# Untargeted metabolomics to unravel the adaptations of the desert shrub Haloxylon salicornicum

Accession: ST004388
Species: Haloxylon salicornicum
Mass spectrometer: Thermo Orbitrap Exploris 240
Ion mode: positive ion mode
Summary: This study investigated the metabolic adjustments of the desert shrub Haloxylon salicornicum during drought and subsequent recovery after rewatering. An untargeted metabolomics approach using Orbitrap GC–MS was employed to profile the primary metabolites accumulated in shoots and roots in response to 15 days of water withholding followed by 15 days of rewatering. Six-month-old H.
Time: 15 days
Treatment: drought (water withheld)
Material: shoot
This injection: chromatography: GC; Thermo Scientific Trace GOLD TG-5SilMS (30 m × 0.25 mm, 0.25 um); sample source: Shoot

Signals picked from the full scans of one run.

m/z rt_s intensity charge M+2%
151.041 730 5.6e7 - -
190.076 730 1.3e7 - -
102.049 730 1.2e7 1 -
77.005 730 1.2e7 - -
306.107 730 9.6e6 - -
117.037 730 5.2e7 1 6
191.092 730 3.8e7 1 9
333.100 730 2.1e7 1 14
148.065 730 1.9e7 1 -
205.107 730 1.7e7 - -
61.010 731 3.9e7 - -
193.035 731 2.5e7 1 7
131.034 731 2.3e7 - -
217.071 731 1.8e7 - -
239.095 731 1.7e7 1 16
75.026 731 6.8e7 1 -
219.087 731 5.4e7 1 72
130.044 731 4.3e7 1 4
133.013 731 3.0e7 - -
277.147 731 2.1e7 1 -
43.000 731 1.7e7 - -
305.140 731 1.3e7 - -
157.068 731 1.1e7 - -
305.105 731 4.0e7 - -
171.011 731 3.5e7 1 -
59.031 731 3.2e7 - -
46.995 731 2.0e7 - -
163.097 731 1.6e7 - -
175.024 731 1.2e7 1 -
367.160 731 1.1e7 - -
423.151 731 1.1e7 - -
174.094 735 9.4e6 1 3
217.107 736 1.3e7 1 -
217.107 741 1.1e7 1 7
129.037 741 1.4e7 1 -
151.024 741 1.0e7 - -
147.066 741 1.2e7 - -
149.045 741 6.2e7 - -
75.026 742 4.3e7 - -
45.016 742 1.4e7 - -
